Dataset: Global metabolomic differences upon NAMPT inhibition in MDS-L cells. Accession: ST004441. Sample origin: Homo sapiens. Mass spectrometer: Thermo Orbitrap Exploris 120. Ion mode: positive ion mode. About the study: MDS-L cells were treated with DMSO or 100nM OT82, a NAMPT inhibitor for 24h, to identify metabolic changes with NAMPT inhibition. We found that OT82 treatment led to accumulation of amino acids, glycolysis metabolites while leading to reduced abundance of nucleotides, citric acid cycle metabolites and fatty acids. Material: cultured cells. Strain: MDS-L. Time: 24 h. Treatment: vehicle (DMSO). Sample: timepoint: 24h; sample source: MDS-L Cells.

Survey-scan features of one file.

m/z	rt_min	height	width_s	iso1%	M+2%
83.061	3.10	3.2e5	1	-	-
95.061	3.10	5.6e4	1	-	-
640.195	3.11	1.4e5	8	-	-
103.956	3.14	9.6e4	6	-	-
408.309	3.14	9.5e4	2	25	-
228.196	3.15	4.2e4	2	-	-
85.076	3.15	4.3e5	2	-	-
99.055	3.16	4.5e5	1	-	-
83.061	3.16	2.6e5	1	-	-
87.092	3.16	2.6e5	1	-	-
128.118	3.16	1.9e5	3	-	-
123.079	3.16	1.3e5	2	-	-
126.103	3.16	1.2e5	3	-	-
111.092	3.16	1.1e5	1	-	-
112.087	3.16	1.0e5	2	-	-
163.098	3.16	9.8e4	2	-	-
97.076	3.16	9.5e4	1	-	-
153.113	3.16	7.3e4	1	-	-
98.072	3.16	7.2e4	2	-	-
96.068	3.16	4.9e4	2	-	-
167.129	3.16	4.5e4	1	-	-
179.093	3.16	4.0e4	2	-	-
169.145	3.16	3.8e4	1	-	-
151.098	3.16	3.1e4	2	-	-
110.522	3.19	4.3e4	2	-	-
111.020	3.21	1.1e5	6	-	-
179.093	3.21	6.6e4	1	-	-
669.227	3.21	3.0e4	6	-	-
668.227	3.23	5.8e4	7	-	-
110.522	3.23	3.7e4	3	-	-
406.329	3.25	3.0e4	3	-	-
649.125	3.26	6.2e4	2	51	49
633.151	3.27	3.7e5	2	51	33
656.227	3.27	1.5e5	2	51	47
113.107	3.27	1.1e5	2	-	-
628.195	3.27	8.2e4	2	57	33
120.056	3.27	2.7e4	1	-	-
87.092	3.27	4.1e5	2	-	-
128.118	3.27	3.0e5	2	-	-
123.079	3.27	2.4e5	2	6	-
140.082	3.27	2.2e5	3	-	-
126.103	3.27	1.9e5	4	-	-
111.092	3.27	1.7e5	1	-	-
97.076	3.27	1.4e5	2	-	-
112.087	3.27	1.3e5	2	-	-
110.071	3.27	1.2e5	2	-	-
95.061	3.27	1.1e5	1	-	-
98.071	3.27	1.1e5	2	-	-
107.061	3.27	1.0e5	2	-	-
153.113	3.27	1.0e5	2	-	-
96.068	3.27	8.8e4	2	-	-
122.071	3.27	7.8e4	4	-	-
70.065	3.27	6.2e4	1	-	-
138.103	3.27	5.7e4	5	-	-
149.082	3.27	5.7e4	3	-	-
140.118	3.27	5.2e4	4	-	-
136.087	3.27	5.2e4	4	-	-
101.035	3.27	5.1e4	2	-	-
114.103	3.27	4.9e4	4	-	-
125.107	3.27	4.4e4	3	-	-
101.108	3.27	4.3e4	4	-	-
135.079	3.27	3.9e4	3	-	-
121.064	3.27	3.2e4	2	-	-
131.082	3.27	3.2e4	4	-	-
138.066	3.27	3.2e4	4	-	-
96.056	3.27	3.1e4	4	-	-
129.066	3.27	2.9e4	4	-	-
100.040	3.27	2.7e4	3	-	-
123.964	3.28	9.9e4	28	-	-
163.098	3.29	1.6e5	2	-	-
179.093	3.29	6.9e4	2	-	-
167.129	3.29	6.4e4	2	-	-
169.145	3.29	4.7e4	2	-	-
176.106	3.29	4.6e4	1	-	-
148.087	3.29	4.2e4	3	-	-
152.118	3.29	4.2e4	2	-	-
202.109	3.29	3.8e4	2	-	-
194.140	3.29	3.5e4	2	-	-
181.145	3.29	3.5e4	2	-	-
154.134	3.29	3.2e4	2	-	-
196.156	3.29	3.1e4	2	-	-
161.082	3.29	4.4e4	2	-	-
160.074	3.29	2.9e4	3	-	-
471.366	3.31	2.7e4	3	25	-
110.522	3.32	2.7e4	2	-	-
87.092	3.32	2.7e5	1	-	-
128.118	3.32	2.2e5	1	-	-
111.092	3.32	1.2e5	1	-	-
113.108	3.32	1.1e5	1	-	-
112.087	3.32	1.0e5	1	-	-
153.113	3.32	8.3e4	1	-	-
155.129	3.32	6.7e4	1	-	-
169.145	3.32	4.7e4	2	-	-
140.118	3.32	4.6e4	1	-	-
114.103	3.32	4.3e4	2	-	-
151.098	3.32	4.2e4	1	-	-
138.103	3.32	4.2e4	2	-	-
125.107	3.32	3.7e4	2	-	-
166.134	3.32	2.7e4	4	-	-
83.061	3.33	3.4e5	1	-	-
